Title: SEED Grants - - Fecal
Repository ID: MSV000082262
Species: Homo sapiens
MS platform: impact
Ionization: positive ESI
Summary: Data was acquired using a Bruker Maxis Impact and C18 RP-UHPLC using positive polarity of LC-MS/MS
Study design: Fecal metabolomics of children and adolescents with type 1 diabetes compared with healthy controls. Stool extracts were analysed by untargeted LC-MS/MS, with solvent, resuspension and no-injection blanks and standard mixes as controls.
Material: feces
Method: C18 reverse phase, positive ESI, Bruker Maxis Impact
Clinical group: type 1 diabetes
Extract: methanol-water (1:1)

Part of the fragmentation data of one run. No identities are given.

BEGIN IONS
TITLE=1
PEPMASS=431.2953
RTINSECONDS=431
89.0635 30
207.0617 21
233.0779 27
251.0880 48
277.1073 31
339.2332 25
406.2744 31
428.2861 214
428.7880 200
429.3329 999
431.2946 322
END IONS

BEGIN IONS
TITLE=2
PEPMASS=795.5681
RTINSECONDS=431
89.0633 6
133.0910 11
177.1200 7
793.5535 14
795.5688 999
END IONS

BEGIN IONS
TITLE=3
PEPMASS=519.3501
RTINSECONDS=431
85.1040 13
89.0634 30
133.0912 38
144.0829 18
166.0957 10
177.1177 21
188.1100 7
221.1453 9
251.0868 9
277.1066 7
289.1719 12
333.1983 12
375.2102 7
419.2363 8
494.3244 7
516.3422 102
516.8444 70
517.3877 318
519.3503 999
END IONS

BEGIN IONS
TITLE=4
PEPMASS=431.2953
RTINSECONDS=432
89.0634 38
133.0913 50
207.0615 41
233.0778 68
251.0916 65
277.1058 57
406.2732 56
406.7808 46
428.2861 491
428.7867 390
429.3334 999
429.7939 32
431.2958 606
END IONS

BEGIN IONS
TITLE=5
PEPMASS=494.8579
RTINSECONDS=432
71.0896 193
85.1045 176
89.0629 653
98.9886 300
133.0915 999
137.0651 174
144.0836 387
155.0172 730
166.0974 167
177.1193 584
221.1473 187
241.2271 230
251.0901 217
277.1079 136
289.1730 201
331.1820 149
333.2001 299
419.2420 131
472.3147 143
481.2777 161
492.3184 167
493.3207 118
END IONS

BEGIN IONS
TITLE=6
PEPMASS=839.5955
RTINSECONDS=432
89.0634 6
133.0911 14
177.1188 8
836.6416 5
837.5808 7
839.5963 999
END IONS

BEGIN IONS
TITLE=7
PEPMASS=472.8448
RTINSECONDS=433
85.1039 223
89.0630 485
133.0902 999
144.0829 286
166.0968 146
177.1194 514
207.0616 105
221.1468 197
233.0766 168
251.0875 159
277.1102 218
289.1731 133
321.1330 153
331.1872 113
333.2034 213
375.2128 165
377.2263 134
450.3012 240
450.8042 142
470.3000 113
END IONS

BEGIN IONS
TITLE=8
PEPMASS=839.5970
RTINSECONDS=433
89.0635 6
133.0913 14
177.1191 7
836.6483 6
837.5803 5
839.5968 999
END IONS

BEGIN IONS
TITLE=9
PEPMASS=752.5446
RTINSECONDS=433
749.5231 16
752.5452 999
END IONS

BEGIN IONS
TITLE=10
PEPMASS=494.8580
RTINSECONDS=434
85.1061 119
89.0636 716
98.9882 294
133.0917 999
144.0818 180
155.0172 689
166.0975 129
177.1192 614
241.2263 126
251.0909 223
277.1063 154
317.1907 123
333.2016 272
335.2017 148
375.2123 170
377.2292 132
472.3066 116
481.2736 151
492.3146 204
492.3506 129
493.2573 125
493.3443 188
END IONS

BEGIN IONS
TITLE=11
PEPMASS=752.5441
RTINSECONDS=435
751.5413 999
752.5446 343
END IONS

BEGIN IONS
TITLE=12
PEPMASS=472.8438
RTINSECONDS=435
85.1041 298
89.0631 779
133.0919 999
134.0966 171
144.0835 395
166.0975 255
177.1189 532
207.0637 198
221.1457 179
233.0768 226
251.0894 335
277.1071 442
289.1765 188
296.2037 206
329.2117 177
333.1982 240
375.2108 210
450.2987 507
450.7998 214
470.3074 183
470.3461 228
471.3402 567
END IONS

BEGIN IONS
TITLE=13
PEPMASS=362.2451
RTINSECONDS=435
89.0626 19
105.0387 36
119.0045 18
145.0218 26
161.0709 41
163.0345 62
163.0824 25
174.0782 18
181.0449 53
183.0839 47
189.0513 45
205.0965 16
207.0613 119
225.0716 41
227.1144 40
233.0781 167
234.0822 18
249.1272 44
251.0902 208
271.1383 32
277.1067 168
278.1103 24
303.1223 47
321.1357 48
340.2306 109
340.7299 52
347.1470 15
362.2446 999
END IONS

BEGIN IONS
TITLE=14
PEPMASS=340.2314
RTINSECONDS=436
105.0383 123
139.0576 37
145.0252 38
161.0720 96
163.0340 92
163.0816 112
181.0439 59
183.0850 110
189.0512 72
205.0982 47
207.0614 211
225.0720 48
227.1146 94
233.0790 139
249.1270 67
251.0894 298
252.0931 29
252.1765 36
274.1890 23
277.1048 191
278.1101 25
296.2047 30
303.1201 31
318.2180 95
318.7193 47
319.2247 22
321.1341 84
340.2315 999
END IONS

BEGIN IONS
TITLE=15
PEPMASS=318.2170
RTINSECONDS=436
105.0364 44
119.0061 25
139.0581 60
145.0245 44
149.0655 79
150.0703 97
161.0710 204
163.0347 93
165.0970 47
181.0445 93
183.0865 99
189.0508 99
205.0999 158
207.0613 182
208.0652 23
225.0735 75
227.1131 95
233.0775 136
251.0884 292
252.0895 21
259.0927 27
274.1918 29
277.1067 229
295.1165 29
296.2025 99
296.7057 26
303.1203 37
318.2165 999
END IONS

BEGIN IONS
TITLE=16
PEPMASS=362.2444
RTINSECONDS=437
105.0388 22
139.0576 29
145.0214 27
148.0625 27
161.0723 68
163.0345 69
181.0449 60
183.0850 47
189.0503 69
205.0954 29
207.0614 261
225.0751 24
227.1137 35
233.0794 126
249.1254 32
251.0883 187
271.1404 54
274.1883 20
277.1058 165
296.2033 29
303.1190 28
321.1336 98
340.2322 145
340.7318 48
341.2308 23
345.2408 26
347.1505 23
362.2449 999
END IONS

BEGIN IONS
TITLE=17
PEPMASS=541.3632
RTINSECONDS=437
85.1055 8
89.0633 33
102.0708 6
103.0438 7
133.0908 58
144.0826 25
166.0976 19
177.1187 33
188.1121 6
221.1443 13
233.0769 7
251.0891 7
289.1697 16
296.2029 8
333.2019 19
357.2897 10
375.2097 8
377.2289 9
516.3402 7
525.3056 7
538.3540 118
538.8565 81
539.3571 37
539.8536 9
541.3636 999
END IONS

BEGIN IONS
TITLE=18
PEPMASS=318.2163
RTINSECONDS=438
105.0395 34
119.0048 52
139.0567 67
141.1331 44
145.0238 62
148.0609 51
149.0652 113
150.0679 90
161.0698 141
163.0336 149
181.0433 127
183.0832 111
189.0499 80
205.0984 144
207.0616 302
225.0730 81
227.1135 117
233.0771 294
251.0889 420
252.0924 48
252.1749 30
259.0952 48
274.1927 36
277.1053 254
278.1068 29
296.2034 137
296.7058 42
318.2171 999
END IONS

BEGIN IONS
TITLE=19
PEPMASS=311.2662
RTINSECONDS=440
97.1044 56
105.0392 164
149.0659 300
217.1113 56
251.0883 50
311.2665 999
END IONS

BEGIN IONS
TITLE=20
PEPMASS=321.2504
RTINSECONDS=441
119.0046 54
123.1214 65
139.0578 49
145.0220 75
161.0681 64
163.0343 125
175.1545 46
181.0455 75
183.0831 52
184.0812 51
205.0942 75
207.0624 288
208.0604 51
227.1094 76
229.1081 48
233.0766 207
251.0889 309
253.0917 47
277.1056 214
296.7072 71
318.2145 61
318.7171 712
319.2209 151
321.2495 999
END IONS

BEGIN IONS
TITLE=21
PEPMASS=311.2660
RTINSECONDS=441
95.0868 48
105.0351 86
149.0655 392
257.1906 58
311.2661 999
END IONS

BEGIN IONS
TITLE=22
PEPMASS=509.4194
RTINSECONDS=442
85.1049 234
89.0629 609
99.1209 63
111.1205 60
117.0947 59
133.0907 999
134.0940 82
161.1405 56
177.1187 342
178.1221 61
208.1487 113
217.1544 68
251.0885 67
274.1892 129
283.1848 65
289.1743 61
296.2049 109
318.2205 87
327.2112 78
355.2266 56
362.2419 421
362.7448 220
373.2323 79
377.2267 56
460.3213 66
483.3073 119
483.8065 69
507.3409 89
END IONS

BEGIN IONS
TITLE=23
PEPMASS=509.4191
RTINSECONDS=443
71.0873 132
85.1044 250
89.0628 837
90.0669 73
133.0901 999
134.0943 71
161.0709 58
177.1181 349
183.2177 73
189.0506 70
207.0619 102
251.0887 87
274.1877 208
277.1081 68
283.1924 63
296.2012 146
318.2129 57
327.2101 61
333.1942 86
340.2296 155
362.2430 257
362.7463 88
373.2336 63
460.3189 120
475.3156 60
506.3688 95
507.3019 57
507.3405 172
END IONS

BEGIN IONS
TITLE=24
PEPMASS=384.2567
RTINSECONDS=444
161.0717 42
163.0331 53
181.0458 38
183.0840 34
189.0508 70
196.0929 23
205.0980 36
207.0606 125
225.0761 23
227.1117 28
230.1632 21
233.0787 139
249.1243 30
251.0880 214
271.1408 17
277.1045 152
293.1536 22
303.1206 33
321.1336 58
325.2093 18
340.7325 28
347.1509 22
355.2263 41
362.2445 122
362.7408 74
365.1586 45
373.2350 22
384.2570 999
END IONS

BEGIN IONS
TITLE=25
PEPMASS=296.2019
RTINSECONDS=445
95.0883 58
100.9932 58
107.0898 35
119.0067 79
126.0481 47
139.0564 118
145.0221 83
148.0643 50
151.1173 41
161.0698 356
163.0329 296
177.0518 50
181.0431 240
183.0845 229
189.0507 188
205.0450 37
205.0974 276
207.0612 546
225.0712 149
233.0774 426
234.0794 38
251.0881 677
259.0912 51
274.1884 133
275.1953 47
277.1057 467
278.1071 54
296.2024 999
END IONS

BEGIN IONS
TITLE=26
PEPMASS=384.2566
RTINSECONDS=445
145.0215 39
161.0707 55
163.0340 45
181.0441 39
189.0493 47
192.9645 24
205.0992 53
207.0591 111
225.0724 34
228.9877 42
233.0790 133
240.1199 22
251.0899 196
259.0953 22
271.1414 29
277.1054 155
285.0479 24
293.1534 37
295.1118 36
321.1343 55
325.2074 55
345.2412 24
355.2290 38
362.2449 112
362.7487 56
365.1547 34
373.2382 24
384.2568 999
END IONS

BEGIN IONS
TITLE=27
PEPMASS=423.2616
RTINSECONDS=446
134.9882 114
152.9999 438
162.9845 332
180.9955 999
181.9990 48
199.0066 145
237.0596 44
END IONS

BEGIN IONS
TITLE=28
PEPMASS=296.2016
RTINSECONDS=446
81.0726 43
100.9947 42
119.0058 62
137.0167 31
139.0562 121
145.0209 76
148.0603 89
160.0641 41
161.0713 239
163.0332 235
181.0437 180
183.0846 281
189.0486 174
205.0460 34
205.0982 150
207.0595 460
208.0638 31
225.0702 79
233.0757 370
251.0865 445
252.0916 29
252.1702 39
259.0938 31
274.1900 52
275.1944 52
277.1046 342
278.1096 57
296.2018 999
END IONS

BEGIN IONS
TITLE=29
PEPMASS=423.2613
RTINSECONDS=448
134.9882 117
152.9995 419
162.9840 337
180.9952 999
181.9988 45
199.0063 146
237.0593 47
END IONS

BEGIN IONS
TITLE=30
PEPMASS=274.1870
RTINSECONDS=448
119.0057 99
126.0473 195
136.9352 110
139.0561 193
145.0226 206
145.9979 92
154.9461 99
161.0699 386
163.0334 463
174.9533 141
181.0448 287
183.0842 386
189.0508 225
190.9664 110
192.9636 412
200.9910 101
207.0612 500
208.9579 130
210.9734 648
225.0679 103
226.9710 220
228.9851 999
233.0762 286
239.0402 122
251.0884 539
257.0533 262
267.0380 172
274.1881 573
END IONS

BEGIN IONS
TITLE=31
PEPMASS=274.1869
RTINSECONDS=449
119.0059 127
126.0490 105
139.0563 298
145.0201 187
148.0614 217
154.9477 185
161.0698 842
163.0339 601
174.9542 156
181.0442 505
183.0850 479
189.0489 231
190.9661 94
192.9637 371
207.0608 999
208.0654 95
210.9749 575
225.0713 122
226.9698 175
228.9852 807
233.0756 393
239.0380 98
244.9784 108
251.0874 809
252.0931 94
257.0542 218
267.0344 120
274.1872 621
END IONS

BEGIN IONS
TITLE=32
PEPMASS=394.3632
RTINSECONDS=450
71.0880 184
85.1043 294
89.0626 999
90.0646 118
97.1048 63
99.1205 74
107.0740 95
113.1359 85
133.0904 811
135.1229 61
151.0803 92
151.1018 350
163.0383 83
177.1169 272
183.2201 111
195.1297 674
207.0607 104
230.1610 140
277.1028 114
319.2054 75
337.2095 137
355.2256 120
373.2376 107
377.3429 123
391.2628 78
391.7635 125
392.2659 62
END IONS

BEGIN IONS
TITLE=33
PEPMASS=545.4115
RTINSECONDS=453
133.0889 9
340.2274 8
487.3669 9
503.3354 10
543.3390 6
543.3980 21
545.4124 999
END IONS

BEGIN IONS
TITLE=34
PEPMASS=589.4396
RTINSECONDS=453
89.0625 11
133.0898 18
144.0814 15
166.0949 7
177.1170 12
188.1091 8
221.1447 5
232.1361 6
547.3612 10
587.3684 10
587.4270 23
589.4395 999
END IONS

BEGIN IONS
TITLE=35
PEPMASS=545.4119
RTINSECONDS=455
133.0885 5
487.3705 9
503.3343 10
543.3973 22
545.4117 999
END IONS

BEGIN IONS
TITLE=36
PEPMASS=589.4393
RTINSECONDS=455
89.0620 8
133.0894 19
144.0802 11
166.0958 8
177.1171 11
188.1102 6
210.1212 6
221.1454 5
251.0861 6
547.3607 8
586.4229 5
587.4226 26
589.4384 999
END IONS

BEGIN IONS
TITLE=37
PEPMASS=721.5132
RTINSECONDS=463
89.0609 38
102.0691 9
117.0946 10
124.0834 18
133.0886 64
144.0798 36
146.0961 11
166.0935 41
177.1159 54
188.1065 26
191.7699 8
199.0966 7
210.1204 21
221.1416 11
232.1354 11
235.7971 8
254.1484 13
276.1602 7
331.1802 8
701.3995 10
705.0073 7
718.4426 9
718.4995 9
718.7451 11
719.0726 10
719.4320 16
719.4857 16
721.5148 999
END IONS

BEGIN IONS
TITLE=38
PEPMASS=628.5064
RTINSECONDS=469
89.0612 615
124.0819 109
133.0880 999
144.0795 619
146.0971 100
166.0923 419
177.1150 620
178.1190 124
188.1062 295
210.1202 261
221.1404 254
232.1319 223
251.0840 102
254.1464 180
375.2044 127
613.3453 122
625.3582 468
625.5568 802
625.7577 689
625.9579 431
626.1601 202
626.3574 290
626.8535 191
END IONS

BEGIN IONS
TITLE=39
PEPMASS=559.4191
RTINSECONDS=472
89.0600 17
102.0695 10
124.0838 15
131.0673 11
133.0882 41
144.0789 30
146.0983 8
166.0927 45
177.1154 27
207.0581 10
232.1328 19
233.0720 11
251.0830 18
254.1533 9
262.1297 10
277.0991 17
475.2756 15
493.2915 10
526.3473 18
543.4007 24
555.8789 20
556.3130 11
556.3845 23
557.2089 9
557.2995 56
557.3855 76
557.6430 12
559.4202 999
END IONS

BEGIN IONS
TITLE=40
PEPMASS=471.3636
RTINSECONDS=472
121.1026 10
123.1204 9
131.0866 8
147.1158 9
149.1317 8
161.1359 9
231.1435 10
251.0487 40
251.0887 9
307.1150 41
311.1937 17
329.1999 9
339.2718 9
353.2161 8
363.1727 55
366.2975 8
367.3007 12
383.3335 62
384.3415 10
425.3401 48
426.3489 13
435.3242 16
453.3381 109
454.3403 37
455.3402 9
469.2575 14
469.3486 33
471.3683 999
END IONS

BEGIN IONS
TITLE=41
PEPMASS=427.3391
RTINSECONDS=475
109.1015 16
149.0981 12
151.0777 21
159.1189 12
167.1061 32
189.0177 13
220.9388 13
299.1956 12
301.1422 14
315.1202 25
317.2047 27
367.1965 24
425.3092 23
427.3417 999
END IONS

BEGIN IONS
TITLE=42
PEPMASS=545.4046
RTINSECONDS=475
89.0598 11
117.0923 6
133.0886 12
144.0784 10
166.0912 11
174.0736 5
177.1155 15
210.1185 5
245.0739 6
313.2057 6
337.1075 9
389.2513 8
447.2907 10
542.3929 5
542.6373 11
542.9768 9
543.3267 10
543.3859 16
545.4045 999
END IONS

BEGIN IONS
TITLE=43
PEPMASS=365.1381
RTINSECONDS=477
86.0951 63
90.9813 45
105.0354 78
149.0136 47
243.0995 100
299.1913 75
317.2003 103
363.2483 75
365.1382 999
END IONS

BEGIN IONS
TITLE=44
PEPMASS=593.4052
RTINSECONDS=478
89.0612 43
124.0827 23
133.0873 87
144.0788 80
166.0921 101
177.1144 92
188.1058 41
210.1194 38
232.1315 28
254.1467 30
411.3647 203
412.3664 62
481.2615 21
589.4285 45
590.1304 26
590.3360 78
590.4329 517
590.5348 44
590.7383 28
590.8891 38
590.9976 22
591.1647 56
591.3300 107
591.3910 107
591.4337 134
591.5021 29
591.6674 33
593.4046 999
END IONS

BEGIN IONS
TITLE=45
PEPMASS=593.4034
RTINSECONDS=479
89.0602 35
102.0684 20
133.0874 96
144.0787 67
166.0917 79
177.1142 68
188.1061 53
210.1185 31
221.1398 24
232.1319 38
254.1410 29
277.0967 23
411.3634 262
412.3683 86
589.4268 42
590.1306 36
590.3317 101
590.4351 467
590.5342 39
590.7302 22
590.8927 48
590.9971 36
591.1703 77
591.3270 87
591.3907 72
591.4332 109
591.4949 32
593.4026 999
END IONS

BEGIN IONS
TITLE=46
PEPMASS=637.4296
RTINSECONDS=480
89.0606 79
133.0869 179
144.0784 154
166.0918 109
177.1136 113
188.1046 89
210.1185 62
221.1398 43
232.1307 67
254.1445 53
625.3495 41
625.5531 35
625.7582 45
633.4557 94
634.1577 161
634.3614 346
634.4594 999
634.5582 246
634.7599 183
634.9604 97
635.0295 104
635.1896 160
635.3604 169
635.4612 250
635.5295 102
635.6904 61
635.8640 46
637.4308 705
END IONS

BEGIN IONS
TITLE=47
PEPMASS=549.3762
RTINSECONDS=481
89.0610 21
102.0710 8
133.0867 29
142.0617 9
144.0793 16
166.0913 16
177.1116 21
188.1051 18
200.1021 8
210.1204 7
232.1283 14
251.0872 7
337.1086 25
381.1937 8
421.2254 7
422.2259 7
545.4031 17
546.1047 8
546.2999 17
546.4071 317
546.5128 9
547.3130 13
547.3616 82
547.4091 75
549.3778 999
END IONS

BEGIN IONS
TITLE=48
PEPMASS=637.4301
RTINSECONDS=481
89.0603 91
133.0874 181
144.0785 171
166.0918 132
177.1137 142
188.1056 111
210.1169 63
221.1369 54
232.1318 63
251.0834 36
254.1443 39
625.5529 46
627.8576 38
633.4561 117
634.1578 162
634.3572 434
634.4583 999
634.5582 352
634.7611 223
634.9586 86
635.0256 112
635.1926 241
635.3604 226
635.4605 276
635.5246 172
635.6949 108
635.9091 37
637.4278 630
END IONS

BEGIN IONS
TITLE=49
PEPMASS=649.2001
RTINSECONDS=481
89.0612 311
133.0871 500
144.0782 532
166.0922 437
177.1137 404
178.1172 83
188.1048 366
199.0927 77
210.1194 209
221.1213 132
221.1364 159
232.1309 190
235.7959 92
337.1071 660
338.1076 95
613.3422 93
634.1548 115
634.3603 114
634.5549 170
634.7589 119
635.1945 83
635.3586 149
635.5280 89
645.6945 106
646.0320 96
646.3987 95
647.4407 999
END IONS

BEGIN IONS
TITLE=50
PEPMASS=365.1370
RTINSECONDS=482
105.0354 45
243.0968 104
319.1894 82
321.2089 50
337.2056 532
338.2104 112
355.2190 134
365.1366 999
END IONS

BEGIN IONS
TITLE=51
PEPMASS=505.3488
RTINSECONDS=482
156.0750 11
245.0522 10
283.1875 13
337.1628 19
339.2230 8
377.1968 10
501.3863 13
502.3812 342
503.3317 42
503.3828 102
505.3501 999
END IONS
